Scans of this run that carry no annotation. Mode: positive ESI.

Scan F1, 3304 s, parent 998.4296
M/Z:
71.074, 81.071, 86.097, 93.070, 95.086, 104.107, 146.982, 184.073, 311.258, 463.223, 476.312, 477.317, 500.314, 571.471, 572.474, 578.293, 593.454, 594.457, 717.445, 718.449, 776.513
height:
3, 3, 34, 3, 3, 3, 62, 4, 12, 4, 14, 5, 6, 14, 2, 3, 100, 17, 8, 2, 2

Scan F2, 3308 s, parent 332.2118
M/Z:
98.985, 174.939, 176.988, 180.863, 241.866, 242.864, 258.877, 259.877, 260.875, 268.263, 269.267, 270.270, 271.273, 285.857, 286.854, 302.866, 303.868, 304.864, 332.212
height:
17, 2, 2, 3, 2, 5, 4, 11, 37, 5, 14, 52, 5, 4, 12, 2, 15, 42, 100

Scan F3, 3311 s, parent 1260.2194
M/Z:
104.108, 146.982, 184.074, 444.765, 446.763, 476.313, 503.839, 519.852, 520.852, 521.849, 522.851, 523.848, 524.849, 525.845, 569.454, 574.670, 575.671, 576.670, 593.453, 600.685, 602.686, 614.769, 615.770, 616.772, 617.769, 618.772, 620.691, 640.753, 641.751, 642.751, 643.748, 644.750, 659.761, 660.763, 661.759, 662.755
height:
9, 17, 7, 9, 8, 11, 8, 16, 10, 52, 18, 37, 9, 15, 9, 10, 5, 14, 13, 6, 10, 6, 50, 46, 100, 8, 6, 6, 47, 44, 99, 10, 23, 21, 48, 5

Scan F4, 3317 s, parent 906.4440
M/Z:
67.055, 69.070, 71.073, 81.070, 83.086, 86.097, 95.086, 104.107, 109.101, 121.101, 135.117, 146.982, 164.992, 237.222, 439.222, 476.313, 477.315, 500.313, 547.472, 548.475, 569.454, 570.458, 593.455, 594.456, 648.229, 648.724, 649.226, 649.723, 693.446, 694.452, 752.520
height:
2, 3, 3, 3, 3, 36, 4, 5, 2, 3, 3, 100, 2, 5, 4, 12, 3, 3, 30, 7, 57, 12, 7, 2, 3, 3, 3, 2, 12, 3, 4

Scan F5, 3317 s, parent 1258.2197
M/Z:
104.107, 146.982, 184.074, 442.768, 444.765, 446.764, 476.313, 503.841, 517.852, 518.855, 519.851, 520.853, 521.849, 522.852, 523.847, 546.678, 569.455, 572.675, 573.676, 574.671, 593.455, 598.694, 600.689, 613.771, 614.774, 615.771, 616.777, 618.698, 639.752, 640.753, 641.749, 642.751, 657.763, 658.764, 659.760, 660.760
height:
9, 13, 4, 8, 9, 4, 10, 5, 8, 5, 40, 11, 44, 11, 24, 5, 6, 7, 6, 14, 7, 5, 8, 46, 38, 100, 8, 6, 36, 34, 98, 10, 15, 17, 46, 5

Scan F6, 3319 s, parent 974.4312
M/Z:
71.073, 81.070, 83.086, 86.097, 95.086, 97.102, 104.107, 123.117, 135.116, 146.982, 184.073, 237.221, 439.223, 476.314, 477.315, 500.313, 544.272, 544.769, 545.271, 545.766, 547.472, 548.475, 569.454, 570.457, 593.448, 630.282, 630.781, 631.282, 631.777, 693.446, 752.526
height:
2, 3, 3, 32, 3, 2, 3, 2, 3, 100, 2, 4, 6, 10, 3, 2, 2, 4, 5, 3, 31, 4, 59, 10, 2, 4, 5, 5, 3, 11, 3

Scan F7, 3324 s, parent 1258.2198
M/Z:
104.107, 146.982, 184.073, 442.766, 444.765, 446.766, 476.314, 500.311, 501.842, 517.854, 518.855, 519.852, 520.852, 521.849, 522.851, 523.848, 547.472, 569.455, 572.671, 573.677, 574.670, 593.454, 600.686, 613.773, 614.774, 615.771, 616.775, 618.698, 631.762, 639.753, 640.753, 641.750, 642.753, 657.763, 658.763, 659.761
height:
7, 11, 6, 8, 8, 5, 8, 4, 4, 10, 4, 38, 8, 37, 14, 22, 4, 6, 8, 4, 14, 8, 9, 41, 33, 92, 9, 5, 4, 38, 33, 100, 8, 17, 16, 44

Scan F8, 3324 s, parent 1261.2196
M/Z:
104.107, 146.982, 184.073, 444.766, 446.763, 476.314, 477.319, 521.850, 522.847, 523.848, 524.848, 525.847, 527.846, 547.473, 550.673, 569.454, 576.671, 578.666, 593.453, 594.456, 604.681, 613.772, 617.768, 618.771, 619.767, 620.770, 643.747, 644.748, 645.746, 646.747, 661.759, 662.756, 663.760, 693.445, 717.439, 752.517
height:
21, 55, 40, 6, 16, 39, 11, 26, 17, 67, 14, 37, 6, 20, 5, 27, 18, 12, 23, 11, 11, 6, 61, 49, 88, 11, 56, 48, 100, 6, 26, 19, 43, 9, 5, 10

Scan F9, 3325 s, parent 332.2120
M/Z:
98.985, 174.940, 180.863, 242.864, 258.877, 259.878, 260.875, 268.264, 269.267, 270.270, 271.273, 285.857, 286.854, 302.867, 303.867, 304.865, 332.212
height:
16, 2, 3, 5, 4, 12, 37, 6, 14, 53, 5, 4, 11, 3, 14, 42, 100

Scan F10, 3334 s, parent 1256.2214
M/Z:
104.107, 146.982, 184.074, 440.769, 442.768, 444.764, 476.314, 499.841, 501.840, 515.855, 517.854, 518.856, 519.852, 520.853, 521.849, 522.850, 544.682, 569.457, 570.673, 571.679, 572.674, 598.688, 611.773, 612.776, 613.773, 614.777, 616.697, 629.768, 637.754, 638.755, 639.752, 640.753, 655.763, 656.766, 657.763, 658.762
height:
7, 6, 3, 6, 7, 6, 4, 3, 5, 4, 22, 7, 40, 11, 30, 4, 5, 4, 5, 4, 16, 10, 29, 19, 97, 10, 5, 5, 28, 22, 100, 12, 14, 11, 47, 6

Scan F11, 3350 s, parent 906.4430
M/Z:
81.070, 86.097, 95.086, 104.107, 146.982, 237.221, 439.222, 476.314, 546.267, 546.774, 547.472, 548.476, 569.454, 570.457, 593.455, 648.227, 648.720, 649.227, 693.443, 752.516
height:
5, 37, 4, 4, 100, 4, 6, 12, 2, 3, 29, 6, 61, 11, 2, 2, 4, 5, 11, 5

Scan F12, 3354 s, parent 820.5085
M/Z:
67.055, 69.071, 71.074, 81.070, 83.086, 86.097, 90.977, 104.108, 121.101, 135.117, 146.982, 181.027, 184.073, 237.220, 417.238, 439.221, 476.313, 477.317, 500.311, 547.473, 548.474, 569.371, 569.454, 570.455, 693.447, 752.520
height:
2, 3, 2, 4, 3, 45, 2, 2, 4, 2, 100, 2, 4, 2, 6, 7, 25, 4, 3, 30, 8, 3, 68, 13, 15, 8

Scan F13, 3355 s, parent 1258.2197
M/Z:
104.107, 146.982, 442.768, 444.764, 446.764, 476.315, 501.841, 503.838, 517.853, 518.855, 519.852, 520.854, 521.850, 522.850, 523.848, 546.676, 569.453, 572.678, 573.672, 574.672, 597.764, 598.690, 600.686, 613.772, 614.775, 615.771, 616.780, 618.695, 639.753, 640.753, 641.750, 642.750, 657.763, 658.764, 659.761, 660.762
height:
5, 7, 7, 8, 3, 3, 3, 4, 9, 3, 38, 10, 39, 12, 23, 4, 3, 7, 3, 11, 3, 3, 8, 39, 30, 90, 7, 4, 34, 35, 100, 9, 16, 14, 47, 5

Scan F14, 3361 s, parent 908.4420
M/Z:
67.055, 71.074, 81.070, 83.086, 86.097, 90.977, 95.086, 104.107, 121.101, 146.982, 147.985, 237.221, 417.239, 439.224, 476.313, 546.762, 547.246, 547.472, 547.762, 548.474, 569.452, 570.457, 571.464, 649.228, 649.721, 650.225, 650.725, 651.214, 693.441, 744.302, 752.519, 754.523
height:
2, 2, 3, 2, 41, 4, 4, 3, 2, 100, 4, 3, 2, 3, 13, 2, 2, 25, 3, 12, 51, 17, 3, 4, 10, 9, 8, 3, 9, 2, 2, 2

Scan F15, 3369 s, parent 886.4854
M/Z:
86.097, 146.982, 184.074, 290.245, 476.313, 500.314, 547.470, 558.485, 559.489, 560.491, 569.453
height:
10, 11, 2, 6, 9, 7, 2, 100, 34, 6, 5

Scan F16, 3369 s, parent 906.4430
M/Z:
83.086, 86.097, 90.977, 97.102, 104.107, 121.101, 146.982, 195.185, 225.262, 237.221, 439.221, 458.062, 476.314, 477.321, 500.309, 545.766, 546.266, 546.765, 547.472, 548.479, 569.453, 570.456, 632.771, 647.736, 648.226, 648.726, 649.221, 649.723, 693.446, 847.086
height:
2, 43, 2, 3, 3, 3, 100, 2, 2, 4, 4, 2, 10, 3, 2, 3, 4, 4, 28, 3, 66, 9, 3, 4, 3, 9, 8, 9, 11, 2

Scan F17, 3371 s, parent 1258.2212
M/Z:
104.107, 146.982, 442.767, 444.766, 446.764, 501.840, 503.842, 517.853, 518.854, 519.851, 520.851, 521.849, 522.851, 523.847, 546.677, 572.673, 573.674, 574.670, 598.687, 599.689, 600.686, 612.773, 613.772, 614.773, 615.771, 616.776, 618.696, 631.765, 639.752, 640.753, 641.749, 642.751, 657.764, 658.760, 659.760, 660.759
height:
7, 5, 8, 7, 6, 4, 4, 10, 5, 38, 10, 40, 11, 22, 4, 6, 5, 15, 4, 2, 9, 4, 40, 31, 100, 8, 5, 5, 36, 35, 86, 9, 16, 17, 47, 4

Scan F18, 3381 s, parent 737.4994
M/Z:
59.050, 69.070, 86.097, 90.977, 95.086, 97.101, 125.001, 143.107, 146.982, 151.052, 184.073, 267.151, 737.503
height:
2, 2, 9, 12, 2, 2, 2, 2, 8, 2, 48, 2, 100

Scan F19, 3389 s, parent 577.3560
M/Z:
59.891, 66.959, 90.977, 91.058, 104.107, 107.864, 301.253, 302.864, 345.187, 408.033, 453.251, 476.294, 487.318, 497.276, 505.330, 577.354
height:
1, 14, 3, 2, 3, 1, 1, 2, 2, 2, 2, 1, 2, 7, 3, 100

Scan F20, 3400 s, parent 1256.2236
M/Z:
104.107, 146.981, 440.768, 442.767, 444.766, 499.843, 501.838, 503.840, 515.857, 517.853, 518.856, 519.851, 520.852, 521.849, 544.677, 570.676, 572.673, 595.761, 598.688, 611.773, 612.777, 613.773, 614.776, 616.697, 629.768, 637.754, 638.756, 639.752, 640.753, 655.763, 656.767, 657.763, 658.762
height:
6, 3, 5, 7, 5, 3, 4, 3, 4, 24, 7, 42, 9, 32, 5, 5, 15, 4, 9, 30, 23, 100, 9, 3, 5, 28, 22, 98, 10, 12, 10, 48, 6

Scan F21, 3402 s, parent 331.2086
M/Z:
98.985, 176.989, 240.866, 258.877, 259.878, 268.263, 269.267, 270.270, 284.856, 302.867, 303.867, 331.209
height:
18, 2, 4, 23, 2, 13, 83, 13, 7, 28, 3, 100

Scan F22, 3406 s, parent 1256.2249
M/Z:
104.108, 440.770, 442.769, 444.765, 483.827, 501.840, 503.839, 515.858, 517.853, 518.854, 519.852, 520.853, 521.849, 544.679, 570.675, 572.675, 595.760, 596.691, 598.689, 611.773, 612.776, 613.773, 614.776, 629.766, 637.755, 638.756, 639.752, 640.756, 655.762, 656.767, 657.763, 658.763
height:
4, 5, 8, 4, 3, 4, 5, 4, 23, 5, 41, 12, 33, 4, 4, 18, 4, 4, 8, 32, 24, 94, 9, 4, 30, 21, 100, 11, 12, 10, 45, 5

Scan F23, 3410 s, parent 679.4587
M/Z:
59.050, 81.953, 86.097, 89.060, 90.977, 103.076, 148.013, 184.074, 192.036, 250.757, 382.309, 404.117, 679.460
height:
2, 1, 1, 2, 2, 1, 1, 2, 1, 1, 1, 1, 100

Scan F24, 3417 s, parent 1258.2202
M/Z:
90.977, 93.070, 104.107, 146.981, 184.073, 442.766, 444.766, 476.312, 503.837, 517.854, 519.853, 520.853, 521.849, 522.852, 523.848, 544.678, 572.672, 573.672, 574.672, 582.679, 598.688, 600.686, 612.773, 613.773, 614.772, 615.771, 616.771, 638.756, 639.751, 640.754, 641.750, 642.750, 657.761, 658.766, 659.761, 660.761
height:
3, 2, 3, 3, 3, 7, 7, 3, 3, 7, 38, 13, 46, 10, 21, 2, 9, 3, 16, 3, 3, 6, 3, 40, 32, 97, 9, 3, 38, 34, 100, 9, 16, 15, 46, 6

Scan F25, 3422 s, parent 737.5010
M/Z:
55.075, 59.050, 69.070, 72.081, 81.070, 83.086, 86.068, 86.097, 90.977, 95.086, 104.107, 109.102, 121.102, 122.977, 139.893, 146.982, 184.073, 314.888, 320.894, 678.458, 737.503
height:
2, 4, 3, 3, 2, 4, 2, 12, 4, 3, 3, 3, 2, 2, 2, 11, 71, 2, 2, 3, 100

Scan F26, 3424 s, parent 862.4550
M/Z:
64.055, 71.074, 78.031, 81.070, 86.097, 90.977, 95.086, 104.107, 125.000, 146.981, 163.016, 181.025, 184.073, 248.002, 291.992, 310.003, 341.146, 417.241, 476.314, 500.314, 501.319, 503.152, 531.308, 540.240, 562.229, 564.236, 741.006, 793.342, 816.776
height:
2, 3, 3, 2, 56, 3, 4, 4, 5, 2, 2, 18, 10, 17, 34, 5, 3, 11, 43, 100, 10, 22, 3, 3, 13, 3, 3, 3, 3

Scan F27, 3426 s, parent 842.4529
M/Z:
71.074, 86.097, 104.107, 121.101, 125.000, 146.982, 163.016, 181.025, 184.073, 237.221, 249.999, 251.998, 293.990, 294.992, 295.988, 311.998, 313.999, 417.241, 418.242, 474.299, 476.313, 477.317, 478.321, 483.151, 544.240, 547.474, 588.223
height:
2, 57, 3, 2, 7, 4, 10, 6, 3, 2, 3, 10, 6, 3, 15, 3, 4, 20, 7, 2, 100, 34, 8, 3, 3, 2, 2

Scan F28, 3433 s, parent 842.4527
M/Z:
81.070, 83.086, 86.097, 87.100, 90.977, 104.107, 125.000, 146.982, 163.016, 181.026, 184.074, 249.999, 251.998, 293.988, 295.988, 313.998, 321.139, 417.241, 418.241, 476.313, 477.316, 478.318, 483.153, 542.226, 544.241, 593.448, 796.441
height:
3, 3, 53, 3, 2, 4, 3, 2, 4, 3, 4, 3, 10, 4, 14, 3, 3, 18, 6, 100, 35, 7, 4, 3, 3, 2, 2

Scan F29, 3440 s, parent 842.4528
M/Z:
71.074, 81.070, 86.097, 95.086, 104.107, 123.117, 125.000, 163.016, 184.074, 250.000, 251.999, 293.990, 294.990, 295.988, 311.999, 313.999, 415.225, 417.239, 418.241, 474.299, 476.313, 477.318, 478.318, 483.150, 542.226, 544.235, 547.473, 737.364, 796.455
height:
3, 2, 52, 3, 4, 2, 3, 7, 4, 3, 13, 3, 2, 17, 2, 7, 2, 21, 3, 2, 100, 36, 9, 4, 7, 2, 2, 3, 2

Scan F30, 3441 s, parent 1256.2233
M/Z:
104.107, 440.770, 442.769, 443.768, 444.763, 501.840, 503.837, 515.863, 517.854, 518.854, 519.852, 520.849, 521.849, 544.676, 570.673, 572.673, 595.763, 598.689, 611.774, 612.778, 613.773, 614.778, 616.699, 629.766, 637.755, 638.754, 639.751, 640.751, 655.764, 656.767, 657.762, 658.758
height:
4, 5, 7, 2, 8, 4, 5, 4, 25, 7, 44, 11, 38, 5, 6, 14, 5, 8, 34, 19, 98, 10, 5, 4, 27, 21, 100, 10, 16, 13, 47, 5

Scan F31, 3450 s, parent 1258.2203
M/Z:
104.108, 440.771, 442.767, 444.766, 501.840, 505.836, 517.855, 518.856, 519.852, 520.853, 521.849, 522.851, 523.848, 546.676, 572.672, 573.676, 574.676, 597.761, 598.688, 600.687, 611.772, 612.769, 613.772, 614.774, 615.772, 616.771, 618.696, 639.752, 640.753, 641.750, 642.750, 657.762, 658.765, 659.761
height:
5, 2, 5, 5, 5, 2, 6, 5, 39, 8, 34, 8, 19, 5, 6, 2, 13, 5, 3, 6, 3, 2, 42, 35, 95, 6, 2, 33, 29, 100, 7, 16, 14, 43

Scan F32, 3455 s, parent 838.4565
M/Z:
86.097, 104.107, 125.000, 163.015, 181.026, 184.074, 248.002, 291.992, 310.003, 317.146, 415.226, 417.240, 476.313, 477.318, 479.153, 538.227, 540.244, 547.477, 584.233, 792.447
height:
44, 3, 4, 7, 4, 4, 12, 24, 7, 4, 4, 19, 100, 11, 5, 5, 4, 3, 5, 4

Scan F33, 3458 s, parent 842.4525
M/Z:
81.071, 86.097, 87.100, 90.977, 95.086, 125.000, 163.015, 181.026, 184.074, 237.224, 249.999, 251.999, 293.989, 294.992, 295.989, 312.000, 314.001, 415.224, 417.241, 418.245, 476.314, 477.315, 478.322, 504.211, 544.238, 588.233
height:
4, 51, 2, 2, 3, 3, 7, 3, 4, 2, 4, 9, 8, 3, 16, 2, 2, 3, 19, 7, 100, 28, 9, 3, 4, 4

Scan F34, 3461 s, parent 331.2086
M/Z:
98.985, 178.866, 240.867, 258.877, 259.878, 268.263, 269.267, 270.270, 284.856, 302.867, 303.867, 331.209
height:
15, 2, 4, 24, 2, 13, 82, 12, 8, 27, 3, 100

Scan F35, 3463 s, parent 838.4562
M/Z:
86.097, 90.977, 104.107, 125.000, 163.015, 181.026, 184.073, 248.003, 291.992, 310.003, 317.144, 415.224, 417.240, 476.313, 477.318, 479.152, 538.228, 540.243, 733.373, 792.446
height:
43, 4, 5, 5, 6, 5, 6, 13, 23, 7, 4, 2, 19, 100, 9, 7, 5, 6, 2, 4

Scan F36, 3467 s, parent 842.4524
M/Z:
72.081, 86.097, 90.977, 95.086, 125.000, 146.982, 163.016, 181.026, 184.074, 251.999, 287.293, 293.988, 294.993, 295.988, 313.998, 320.145, 321.140, 415.227, 417.241, 418.241, 476.314, 477.318, 478.323, 483.150, 544.238, 635.108
height:
3, 61, 3, 3, 4, 4, 4, 4, 4, 11, 3, 4, 3, 17, 3, 3, 3, 4, 21, 4, 100, 32, 4, 4, 3, 3

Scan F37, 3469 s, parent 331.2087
M/Z:
98.985, 178.866, 240.866, 258.877, 259.877, 268.263, 269.267, 270.270, 284.856, 302.867, 303.867, 331.209
height:
15, 2, 4, 21, 2, 12, 81, 11, 7, 26, 2, 100

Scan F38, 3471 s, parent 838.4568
M/Z:
86.097, 90.977, 95.086, 104.107, 125.000, 163.016, 181.027, 184.073, 248.003, 291.992, 310.003, 317.145, 415.225, 417.240, 418.243, 476.314, 477.316, 479.154, 538.231, 540.245, 547.470
height:
43, 2, 2, 3, 4, 6, 2, 4, 14, 24, 7, 2, 2, 21, 2, 100, 12, 7, 5, 3, 4

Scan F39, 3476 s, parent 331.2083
M/Z:
98.985, 240.866, 258.877, 259.877, 268.263, 269.267, 270.270, 284.856, 302.867, 303.868, 331.209
height:
19, 4, 19, 2, 13, 86, 12, 7, 22, 3, 100

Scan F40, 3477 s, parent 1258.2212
M/Z:
90.977, 104.108, 442.768, 444.766, 446.766, 501.833, 503.839, 517.859, 518.857, 519.852, 520.853, 521.849, 522.851, 523.847, 546.670, 572.672, 573.675, 574.674, 597.764, 600.687, 611.769, 612.770, 613.772, 614.773, 615.771, 616.769, 637.758, 639.752, 640.753, 641.750, 642.747, 657.763, 658.767, 659.760, 660.762
height:
2, 3, 8, 6, 3, 2, 3, 10, 3, 41, 8, 39, 14, 22, 3, 8, 6, 17, 2, 9, 2, 3, 40, 35, 100, 9, 2, 36, 36, 100, 7, 17, 15, 51, 2

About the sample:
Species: Bathymodiolus gladius
Mass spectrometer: Q Exactive
Preparation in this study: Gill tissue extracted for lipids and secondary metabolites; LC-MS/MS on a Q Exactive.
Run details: material: gill tissue
Data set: Bathymodiolus comp
Tags: metabolomics
